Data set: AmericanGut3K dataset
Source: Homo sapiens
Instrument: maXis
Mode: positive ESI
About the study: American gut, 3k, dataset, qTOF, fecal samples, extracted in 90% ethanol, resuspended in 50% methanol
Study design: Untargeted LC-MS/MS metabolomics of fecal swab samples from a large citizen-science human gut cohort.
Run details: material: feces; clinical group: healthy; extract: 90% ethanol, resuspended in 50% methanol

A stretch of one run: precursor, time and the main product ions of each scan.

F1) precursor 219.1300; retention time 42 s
86.095	15
87.052	8
119.082	11
126.051	13
132.101	73
133.102	18
140.069	10
149.990	8
152.065	9
152.952	8
170.063	8
171.127	9
171.154	11
172.125	12
172.150	18
173.128	100
180.060	11
181.039	9
185.084	13
190.102	10
201.042	9
201.125	42

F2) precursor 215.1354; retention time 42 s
86.095	6
102.053	3
116.039	4
116.070	100
117.072	4
119.016	3
140.064	2
142.994	3
153.015	4
168.067	2
168.122	4
169.013	4
169.086	3
169.128	2
171.066	2
186.105	2
196.032	4
196.068	4
196.096	3
198.126	3
213.053	3
215.138	56

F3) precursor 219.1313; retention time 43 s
86.094	32
102.058	4
118.083	5
126.042	4
130.084	6
132.101	33
162.054	6
163.097	5
172.109	4
173.127	28
174.007	4
174.059	7
174.126	5
175.085	4
191.053	5
191.098	4
201.125	20
202.025	5
203.117	7
203.179	5
217.151	10
219.134	100

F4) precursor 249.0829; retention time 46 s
91.039	7
111.044	7
125.022	6
133.079	6
145.078	7
148.062	5
156.070	7
167.092	9
177.080	5
178.083	8
181.051	7
184.029	7
184.094	5
186.092	6
196.070	6
215.096	6
220.976	6
221.123	6
231.121	13
232.065	7
246.794	5
249.082	100

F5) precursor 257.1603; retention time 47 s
111.046	8
112.075	5
123.054	6
124.109	6
127.086	6
128.063	7
130.060	11
152.105	15
159.045	6
165.096	6
172.063	6
176.117	7
179.984	6
197.127	31
198.113	22
200.093	7
204.040	6
210.119	10
238.116	17
239.148	20
240.135	14
257.159	100

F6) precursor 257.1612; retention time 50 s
89.061	5
111.040	7
121.053	4
128.072	7
134.027	5
152.105	19
154.121	9
177.116	5
196.122	7
197.092	5
197.129	23
198.113	12
199.116	4
205.068	5
210.003	6
210.911	4
223.058	4
230.252	4
232.933	4
238.063	4
239.144	7
257.160	100

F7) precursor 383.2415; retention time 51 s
80.945	8
131.062	8
132.105	15
135.008	8
143.115	17
170.101	12
186.131	10
188.100	9
189.124	100
190.134	11
195.122	21
213.067	8
254.115	9
264.132	8
273.093	14
296.078	10
301.070	10
302.032	10
309.672	8
311.133	8
364.159	8
381.133	11

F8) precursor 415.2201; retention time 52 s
86.101	10
116.073	13
118.073	13
127.036	20
132.100	14
136.037	12
139.041	10
143.116	28
189.121	100
201.048	12
204.108	10
215.140	32
217.069	10
217.100	10
227.099	21
272.099	11
287.144	11
289.114	12
307.040	11
330.692	11
395.142	13
413.162	20

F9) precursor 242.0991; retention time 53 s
85.031	5
86.094	6
108.044	10
112.034	8
125.055	5
127.045	9
131.050	9
132.100	10
165.055	5
166.022	5
169.134	5
172.857	5
179.042	5
183.033	5
184.064	5
193.113	5
197.127	9
227.091	10
229.004	7
230.039	7
236.082	5
242.102	100

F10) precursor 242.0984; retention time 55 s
84.042	4
85.027	5
86.097	8
97.100	5
123.079	8
128.001	6
132.102	6
141.051	6
144.062	4
147.103	6
148.062	4
154.054	5
155.117	5
166.043	5
173.027	7
181.098	6
184.053	4
197.127	8
204.018	8
224.087	10
237.119	6
242.100	100

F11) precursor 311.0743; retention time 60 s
97.041	9
146.011	9
146.056	9
147.084	12
159.075	9
165.091	8
167.100	7
177.092	9
201.099	8
203.999	10
205.015	9
207.104	11
210.115	9
232.116	7
236.042	9
247.101	7
257.041	12
276.995	8
282.035	13
294.092	7
309.103	9
311.075	100

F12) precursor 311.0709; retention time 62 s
87.041	11
118.086	15
142.084	11
162.050	9
164.079	9
167.084	9
193.081	10
205.061	11
226.796	12
235.006	10
239.089	9
240.047	12
255.874	12
261.034	11
264.172	10
268.126	9
282.030	15
292.138	11
294.144	12
295.134	15
309.106	16
311.072	100

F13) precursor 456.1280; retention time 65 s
116.069	50
145.055	36
157.074	30
175.061	30
219.077	42
227.083	30
227.097	47
230.013	39
230.044	100
231.049	35
249.084	68
250.077	45
260.848	35
275.055	32
282.026	46
289.182	38
348.171	34
383.042	31
385.106	31
412.122	31
453.072	32
453.199	41

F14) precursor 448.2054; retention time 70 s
129.069	8
159.056	5
205.205	6
214.106	6
215.086	6
234.058	6
302.117	8
317.121	6
323.158	12
334.088	5
337.154	5
348.054	9
365.108	5
376.111	7
387.314	5
401.109	5
409.150	5
429.075	6
445.134	7
446.155	12
446.268	6
448.205	100

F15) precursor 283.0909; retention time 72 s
116.068	9
119.013	11
123.077	18
125.092	9
134.099	15
136.062	100
138.064	15
149.069	10
151.048	10
151.077	11
151.155	15
152.064	12
168.080	11
188.049	13
201.006	9
220.117	11
220.984	12
221.037	10
249.107	11
250.942	11
281.209	12
283.090	10

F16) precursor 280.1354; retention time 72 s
84.956	6
96.044	6
114.049	7
116.069	82
117.059	6
119.066	10
121.064	11
129.099	11
136.026	7
136.075	100
150.077	6
160.893	9
177.100	10
207.103	6
222.034	9
235.105	7
244.104	9
255.160	8
259.119	7
262.102	7
276.020	7
278.138	6

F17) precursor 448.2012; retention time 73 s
88.869	10
108.043	13
127.086	11
157.091	10
193.045	10
215.080	27
215.103	12
255.086	12
272.139	13
276.130	17
290.024	12
296.091	19
301.119	12
316.076	14
321.131	13
343.071	12
345.011	13
361.057	12
376.143	12
419.215	13
427.142	12
448.205	100

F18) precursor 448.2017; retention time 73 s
106.036	6
125.057	6
131.067	6
175.034	6
194.055	6
199.032	6
202.086	5
204.086	5
223.109	6
257.100	6
259.054	6
284.141	6
285.109	7
301.002	9
384.220	6
411.369	7
428.150	6
429.150	6
437.145	6
439.770	6
446.229	6
448.203	100

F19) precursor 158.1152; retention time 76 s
79.025	6
81.070	10
86.059	8
87.071	9
95.083	6
97.065	11
97.955	7
112.073	11
130.062	20
131.974	7
139.073	8
140.106	11
141.095	7
146.957	9
156.043	11
158.117	100

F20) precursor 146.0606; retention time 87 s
101.106	7
118.064	63
134.990	6
146.057	100

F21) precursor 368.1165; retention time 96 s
117.051	12
137.058	10
162.077	26
166.083	11
180.107	12
188.059	12
195.114	11
199.100	11
223.153	15
252.070	100
253.074	14
268.039	12
269.068	10
303.088	13
304.083	10
328.021	13
335.168	10
344.142	11
366.128	11
366.166	11
366.194	22
368.121	45

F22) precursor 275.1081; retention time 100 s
111.044	6
115.085	6
118.085	9
124.109	6
129.092	11
129.104	11
130.107	8
132.053	5
140.083	8
149.150	8
155.058	6
157.100	9
158.062	6
176.063	5
179.106	7
196.052	7
203.089	6
205.047	6
239.093	6
257.091	6
273.129	6
275.109	100

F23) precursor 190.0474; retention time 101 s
128.046	4
130.028	8
167.977	11
190.050	100

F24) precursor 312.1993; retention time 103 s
131.866	13
144.070	12
153.122	11
163.125	33
181.101	13
217.131	16
217.167	12
225.080	12
244.014	13
253.153	37
258.079	11
262.125	12
269.152	12
270.103	17
277.119	15
278.187	12
294.141	16
299.057	15
302.079	18
310.118	32
310.177	24
312.200	100

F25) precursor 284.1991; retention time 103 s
95.055	10
107.060	16
110.070	21
111.082	11
123.082	10
124.086	23
125.068	24
128.078	11
140.072	21
142.101	16
153.039	10
168.099	11
207.210	14
211.038	10
221.113	12
222.093	10
239.023	18
241.124	10
257.137	13
267.022	10
267.094	30
284.196	100

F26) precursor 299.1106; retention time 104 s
87.042	6
118.082	7
123.031	5
149.084	8
155.117	7
166.087	5
187.106	4
199.053	5
204.076	6
227.104	6
232.011	5
239.024	7
252.104	5
255.071	6
256.120	6
267.089	4
282.111	5
283.179	4
289.106	5
297.099	23
297.137	7
299.111	100

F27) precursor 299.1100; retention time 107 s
95.083	5
126.092	3
136.059	3
158.084	3
163.054	3
166.057	3
170.084	4
183.108	5
187.104	5
191.062	3
196.093	3
207.063	3
209.098	5
254.073	4
261.820	5
266.109	4
267.781	3
283.157	5
283.208	5
297.093	12
297.144	6
299.110	100

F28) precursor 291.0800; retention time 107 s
84.083	7
87.099	6
105.071	6
114.057	6
143.117	11
144.100	10
150.070	6
162.050	5
177.099	6
187.103	6
189.071	5
192.074	6
195.063	9
199.000	6
214.099	6
219.027	8
228.115	6
247.113	8
253.075	6
289.089	50
289.219	6
291.082	100

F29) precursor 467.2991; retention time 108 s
86.095	4
116.071	36
135.047	5
136.062	8
159.068	4
184.109	5
191.072	4
214.111	4
229.121	13
229.154	100
230.025	6
230.157	11
231.166	16
240.956	6
254.094	6
262.102	4
275.083	5
320.078	5
349.142	5
427.196	4
451.100	4
465.190	5

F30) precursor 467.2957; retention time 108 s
86.096	4
116.069	17
117.072	4
163.041	3
185.167	3
203.108	5
210.079	2
229.154	100
230.160	11
231.162	7
279.073	3
287.119	3
288.720	2
288.993	3
291.077	5
326.163	4
359.063	3
379.162	4
387.116	3
398.014	4
465.171	3
465.232	7

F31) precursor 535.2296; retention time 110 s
164.072	3
166.094	4
215.069	3
229.119	4
232.115	4
257.108	3
261.131	15
262.136	6
283.069	4
285.938	3
294.142	5
295.189	3
297.092	100
298.095	11
313.116	3
325.114	4
353.050	3
396.107	5
501.819	3
515.165	3
517.665	3
533.210	6

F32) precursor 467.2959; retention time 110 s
86.095	2
116.071	16
118.074	2
145.103	2
172.800	2
229.154	100
230.160	13
231.118	3
231.171	5
232.172	3
237.105	3
254.071	2
301.063	4
350.070	2
355.051	2
370.114	2
371.671	2
377.131	2
390.159	2
450.150	2
463.109	2
465.204	5

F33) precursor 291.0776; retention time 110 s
111.044	17
136.064	11
144.104	14
145.962	8
148.053	11
154.085	12
159.073	9
164.072	8
177.041	13
188.076	8
189.046	10
195.056	29
203.065	11
221.072	9
227.110	8
231.083	11
247.115	14
265.093	8
273.089	8
289.088	84
289.183	9
291.082	100

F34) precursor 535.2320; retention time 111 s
136.058	4
183.063	3
207.060	3
215.123	4
237.075	3
256.038	3
260.097	3
261.131	15
262.126	3
271.154	3
285.189	3
297.093	100
298.095	12
309.078	3
323.127	3
353.086	3
397.038	3
399.170	5
406.180	3
415.442	3
519.245	3
535.237	3

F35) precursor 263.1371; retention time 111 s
84.043	2
86.096	5
120.082	1
135.974	1
139.047	1
143.116	2
145.026	1
160.096	1
174.052	2
174.093	2
188.071	10
189.070	2
199.137	2
201.105	1
216.064	2
218.018	1
234.078	13
237.980	1
245.091	3
261.085	3
261.130	100
263.135	40

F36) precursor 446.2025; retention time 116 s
97.064	3
99.044	11
100.047	4
115.075	7
116.070	3
151.074	10
169.083	4
179.067	6
197.080	17
215.092	56
216.097	7
229.153	17
230.159	4
231.170	25
232.117	100
233.119	9
234.125	3
237.072	10
271.049	3
275.057	3
281.092	3
298.131	4

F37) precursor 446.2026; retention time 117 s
86.096	7
99.043	13
115.074	11
116.066	4
151.074	8
179.072	17
185.087	4
195.064	4
197.080	30
215.090	79
229.153	20
230.158	5
231.173	16
232.117	100
232.175	4
233.121	16
237.074	7
330.103	4
341.105	4
373.066	4
444.091	5
444.280	4

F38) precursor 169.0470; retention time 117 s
85.964	10
105.068	5
106.008	16
109.066	17
113.984	5
123.038	7
126.089	7
127.024	5
131.050	10
132.040	12
133.029	15
136.030	7
139.057	11
145.032	100
151.066	15
151.099	10
154.039	33
160.057	11
166.049	7

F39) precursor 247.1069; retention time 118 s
100.075	36
102.054	35
107.050	63
116.073	37
129.068	64
131.072	54
146.064	63
153.090	35
156.077	81
160.073	45
172.066	38
174.087	43
175.094	35
184.077	41
188.068	35
202.087	33
203.158	33
230.086	65
235.099	44
236.055	37
245.115	46
247.106	100

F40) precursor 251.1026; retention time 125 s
84.960	9
97.021	9
103.060	13
138.094	14
145.071	9
147.058	10
152.069	10
154.998	9
165.095	9
207.078	14
208.077	11
209.101	10
221.076	9
228.017	9
231.072	12
232.096	10
233.095	16
234.113	52
235.056	13
235.166	11
249.095	10
251.103	100

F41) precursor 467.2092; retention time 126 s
84.081	3
166.998	2
182.110	3
217.098	3
219.067	2
223.055	2
223.141	2
229.085	3
251.100	2
253.128	2
265.115	3
295.096	3
300.130	2
305.154	7
306.161	3
449.145	4
454.144	2
464.108	3
464.215	3
465.136	29
465.198	5
467.209	100

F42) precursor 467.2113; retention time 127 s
179.080	5
187.069	4
197.056	4
198.085	6
231.112	5
244.189	4
257.097	4
258.133	4
265.102	4
276.126	4
283.114	4
284.110	4
290.091	4
305.155	20
373.181	4
446.155	5
447.199	6
459.210	4
464.224	4
465.136	100
465.236	7
467.210	66

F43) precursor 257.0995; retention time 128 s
84.079	17
89.061	11
95.084	7
97.075	8
116.067	12
126.024	6
133.082	6
142.079	11
164.054	8
164.110	7
168.092	7
179.058	8
203.129	9
211.114	12
233.005	12
235.060	14
239.124	8
239.150	12
240.121	8
242.067	7
248.155	7
257.097	100

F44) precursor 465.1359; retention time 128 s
98.058	8
146.046	9
156.077	14
164.007	10
177.112	9
195.060	8
265.121	12
283.177	28
311.093	10
348.663	9
351.176	8
353.170	9
365.150	10
371.163	12
385.199	9
445.161	14
462.197	13
462.233	18
463.150	12
463.180	23
463.223	8
465.140	100

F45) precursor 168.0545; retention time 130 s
100.031	1
112.015	1
113.035	3
115.970	1
125.051	1
126.043	12
133.015	2
133.033	1
135.051	3
136.044	1
138.045	2
139.051	23
142.016	1
145.018	2
147.038	3
148.055	4
149.024	2
150.047	1
156.048	1
159.038	1
159.085	1
168.054	100

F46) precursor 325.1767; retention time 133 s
103.037	14
116.069	10
129.099	7
149.061	5
152.107	18
180.885	5
181.097	10
182.099	6
189.105	8
197.129	5
207.116	30
209.092	31
216.107	6
243.085	6
260.065	6
265.128	8
280.157	5
311.136	6
323.112	6
323.141	15
323.168	7
325.177	100

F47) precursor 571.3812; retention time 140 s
86.096	13
89.058	2
133.084	3
177.113	2
199.176	3
200.142	2
228.122	2
244.096	17
245.104	2
245.186	100
246.187	8
247.184	1
270.098	2
277.089	1
327.202	26
328.206	5
365.144	2
381.118	1
568.264	1
569.145	2
569.318	1
571.388	8

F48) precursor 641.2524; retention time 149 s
89.059	12
133.085	19
134.089	1
156.011	7
177.111	8
178.113	1
221.140	2
265.163	1
271.032	12
272.033	1
273.024	1
283.174	2
371.227	100
372.231	17
373.230	3

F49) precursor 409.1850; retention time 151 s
349.183	10
350.186	1
407.189	100
409.186	10

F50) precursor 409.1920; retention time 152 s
349.183	10
350.190	1
407.188	100
409.190	10

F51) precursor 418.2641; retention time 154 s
87.043	32
89.059	100
90.063	23
91.062	13
103.035	25
131.069	13
133.085	82
134.088	36
175.094	24
177.111	51
178.116	23
195.122	14
207.124	18
251.150	30
283.176	33
295.173	31
372.229	19
399.187	29
415.248	20
416.167	16
416.254	55
418.261	49

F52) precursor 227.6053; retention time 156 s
85.062	4
126.045	6
139.052	18
145.016	16
148.055	7
152.058	6
161.064	52
163.026	34
164.029	4
174.074	6
175.025	5
181.037	29
183.077	74
185.072	6
189.043	20
196.084	5
205.090	100
206.095	4
207.053	50
208.054	5
225.067	21

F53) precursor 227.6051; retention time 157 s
89.059	4
121.101	6
126.045	6
139.054	17
143.003	4
147.051	5
148.056	4
161.013	5
161.065	37
162.074	4
163.026	39
174.075	10
181.038	27
183.077	39
189.044	19
191.103	4
205.091	100
206.097	4
207.054	58
209.059	4
209.115	4
226.103	10

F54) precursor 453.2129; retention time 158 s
393.210	12
394.211	2
451.215	100
453.214	9

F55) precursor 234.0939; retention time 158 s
89.061	4
126.044	5
126.060	3
139.052	4
145.016	6
146.042	8
147.040	4
148.057	4
156.990	3
161.063	8
171.043	3
174.070	4
181.043	3
181.068	4
182.072	3
183.078	19
195.173	3
196.086	5
205.091	21
207.056	4
213.827	3
234.095	100

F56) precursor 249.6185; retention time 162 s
89.058	5
126.042	6
139.052	14
145.018	9
161.064	23
163.027	29
174.073	6
181.041	6
183.078	20
189.043	18
196.085	16
205.091	42
207.054	33
225.062	6
227.104	100
228.110	7
233.071	28

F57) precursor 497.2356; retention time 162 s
211.061	1
218.106	1
227.105	1
243.122	1
249.122	1
251.084	1
251.119	1
257.118	1
258.122	1
286.112	1
321.168	1
338.152	1
393.219	1
406.179	1
423.135	1
459.277	1
479.184	1
482.895	1
494.159	1
494.236	1
495.244	20
497.235	100

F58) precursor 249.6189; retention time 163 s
126.044	9
139.052	11
145.018	14
148.056	5
161.065	35
163.028	26
174.075	6
181.037	12
183.078	34
189.045	20
196.085	13
205.042	4
205.092	53
206.094	7
207.054	41
225.065	9
227.104	100
233.069	23

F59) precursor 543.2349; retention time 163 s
163.030	5
189.044	7
207.054	8
216.117	3
221.134	3
233.068	9
251.080	16
277.098	10
302.208	3
365.157	3
391.160	4
409.180	3
453.202	5
454.211	6
497.154	5
497.228	100
498.232	21
499.238	8
523.268	5
540.261	4
541.284	15
543.228	5

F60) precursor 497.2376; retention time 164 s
437.236	10
438.238	3
495.242	100
497.239	12
